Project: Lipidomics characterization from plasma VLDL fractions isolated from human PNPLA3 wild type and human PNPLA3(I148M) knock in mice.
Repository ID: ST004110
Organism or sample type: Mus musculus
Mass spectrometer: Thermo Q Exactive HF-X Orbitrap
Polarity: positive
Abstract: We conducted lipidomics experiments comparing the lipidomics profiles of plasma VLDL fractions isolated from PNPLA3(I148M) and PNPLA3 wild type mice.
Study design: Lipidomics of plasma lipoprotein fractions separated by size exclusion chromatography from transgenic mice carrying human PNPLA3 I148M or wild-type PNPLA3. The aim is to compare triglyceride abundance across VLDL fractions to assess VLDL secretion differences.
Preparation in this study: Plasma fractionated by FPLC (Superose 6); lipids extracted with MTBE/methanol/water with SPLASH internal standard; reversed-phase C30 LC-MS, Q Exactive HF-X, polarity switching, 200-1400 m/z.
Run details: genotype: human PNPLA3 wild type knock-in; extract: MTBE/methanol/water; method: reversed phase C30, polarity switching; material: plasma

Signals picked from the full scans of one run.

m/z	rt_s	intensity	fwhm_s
202.1802	60	2.7e6	5
217.1047	61	1.2e7	6
261.1308	61	3.6e6	6
239.1490	63	2.0e6	13
215.1255	65	3.8e6	11
257.1359	69	3.5e6	8
273.1671	69	2.3e6	10
229.1411	70	2.4e6	9
299.1101	71	1.7e7	9
261.1097	71	6.7e6	11
277.1282	71	3.3e6	9
294.1546	71	2.3e6	10
224.1857	71	1.2e6	10
207.1592	72	1.8e6	10
322.1859	73	1.5e6	10
228.1959	76	1.5e6	13
317.1359	81	1.4e6	12
244.2060	84	1.3e7	5
332.1491	85	1.4e6	10
337.1045	86	5.1e6	10
306.2638	99	2.4e6	7
365.1360	107	6.0e6	10
360.1804	107	2.5e6	10
343.1540	107	1.6e6	10
267.1719	113	1.9e6	9
279.1590	121	8.8e6	9
301.1409	121	3.0e6	9
518.3246	121	1.2e6	13
431.4210	127	1.5e7	9
457.4364	138	1.2e7	14
494.3243	138	7.6e6	11
568.3402	138	2.3e7	13
526.2931	144	5.5e6	11
810.5580	144	2.3e6	13
766.5317	145	3.7e6	13
544.3402	146	4.2e7	13
722.5054	148	5.7e6	14
678.4792	149	8.1e6	13
520.3402	152	9.8e7	11
634.4529	152	9.8e6	14
502.2931	152	3.6e6	13
542.3222	152	1.9e6	9
590.4266	154	1.2e7	12
482.3243	154	1.9e6	10
546.4003	156	1.1e7	13
502.3741	157	8.2e6	12
478.2932	158	1.5e6	10
458.3477	159	6.0e6	13
414.3214	162	3.4e6	12
370.2952	164	1.9e6	11
375.2506	164	1.2e6	11
330.3366	167	1.2e6	8
546.3560	172	4.8e6	12
882.5796	174	1.9e6	15
838.5532	177	3.0e6	15
400.3422	177	2.1e6	10
794.5268	180	4.3e6	15
459.4522	184	1.2e7	9
750.5004	184	5.8e6	14
706.4741	189	6.1e6	14
496.3741	189	2.7e6	10
426.3576	190	4.5e6	10
496.3401	191	5.6e8	10
518.3220	191	2.3e7	8
991.6728	191	4.1e6	6
534.2955	191	1.3e6	7
662.4477	192	6.2e6	14
618.4216	196	5.3e6	13
619.4246	199	2.0e6	13
454.2929	200	2.8e6	10
529.3996	202	6.0e7	10
574.3953	202	4.8e6	14
528.3934	202	4.0e6	10
464.3585	202	1.9e6	11
551.3815	202	1.3e6	10
522.3560	203	9.1e7	12
530.3692	209	3.0e6	14
487.3526	211	3.7e6	10
486.3430	213	1.8e6	13
500.3947	217	1.6e6	8
456.3683	219	1.8e6	10
548.3714	222	1.8e6	10
412.3420	222	1.3e6	7
482.3610	233	2.6e6	11
510.3560	239	6.8e6	12
508.3768	244	1.8e6	12
284.2947	259	1.4e6	163
524.3717	272	2.2e7	11
650.4397	283	1.4e6	21
524.3717	297	2.9e8	11
546.3533	297	9.4e6	9
550.3872	304	4.1e6	11
482.3245	310	2.5e6	10
382.4407	312	1.7e6	88
538.3873	365	3.6e6	12
284.2948	387	1.8e6	13
337.1045	391	1.7e6	33
223.0700	401	3.0e6	6
228.1959	401	2.0e6	131
408.3086	401	1.3e6	18
